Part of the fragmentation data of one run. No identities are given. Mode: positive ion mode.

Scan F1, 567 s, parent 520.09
47.09   14; 191.00   32; 232.00   24; 250.00   100; 251.00   31; 252.01   17; 277.98   43; 295.98   22; 408.04   29; 520.10   30

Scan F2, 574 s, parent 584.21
178.97   17; 196.97   13; 224.95   100; 225.95   23; 240.80   11; 250.04   12; 280.98   17; 300.12   12; 487.14   12; 584.24   70

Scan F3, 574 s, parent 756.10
163.92   15; 183.97   100; 184.97   5; 462.97   6; 619.17   5; 688.10   6; 691.06   6; 717.09   20; 718.09   5; 756.14   9

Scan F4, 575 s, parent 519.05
90.93   6; 182.96   5; 278.00   5; 294.95   5; 296.97   5; 407.02   26; 408.02   16; 516.15   6; 517.11   5; 519.08   100

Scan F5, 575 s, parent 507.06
118.59   36; 233.97   43; 250.01   41; 393.00   43; 395.01   78; 435.03   43; 505.07   71; 505.15   59; 507.04   62; 507.08   100

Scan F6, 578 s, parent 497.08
66.13   12; 109.00   32; 158.88   23; 180.95   100; 182.99   11; 226.83   25; 276.33   11; 312.14   11; 495.06   25; 497.06   16

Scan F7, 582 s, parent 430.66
116.01   24; 133.01   26; 158.87   90; 194.01   24; 226.82   100; 231.94   21; 429.13   25; 430.96   38; 431.03   24; 431.04   34

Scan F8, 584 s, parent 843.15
160.00   24; 183.98   33; 196.99   24; 348.09   23; 519.08   24; 783.08   22; 784.14   41; 841.10   35; 841.15   49; 843.18   100

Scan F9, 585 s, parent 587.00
256.12   37; 407.02   21; 519.08   100; 520.08   30; 584.23   42; 585.16   41; 585.24   22; 587.14   22; 587.17   24; 587.21   18

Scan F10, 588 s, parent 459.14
158.87   19; 194.02   28; 194.95   16; 201.05   21; 286.85   18; 399.10   16; 426.11   16; 456.98   16; 457.14   16; 459.16   100

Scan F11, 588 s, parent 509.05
134.93   15; 251.99   19; 397.00   16; 409.57   18; 470.82   16; 506.02   19; 506.05   24; 507.01   17; 507.05   32; 509.08   100

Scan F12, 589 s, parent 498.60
59.83   22; 152.54   18; 158.87   100; 164.99   17; 180.95   21; 226.83   56; 311.00   18; 383.02   19; 457.13   20; 496.09   19

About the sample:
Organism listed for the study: Bryozoans and Tunicates
Mass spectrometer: maXis
Study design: Benthic interaction samples (mostly bryozoans and tunicates) were collected from ARMS plates in Moorea.
Preparation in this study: Extracted with ethyl acetate and methanol; UPLC-MS/MS on a Bruker maXis qTOF.
Setting: ARMS plates, Moorea, Pacific Ocean
Extract: ethyl acetate and methanol
Method: UPLC-MS/MS qTOF maXis
Dataset: Moorea Interactions 2014 UPLC-MS/MS qTOF Maxis
Repository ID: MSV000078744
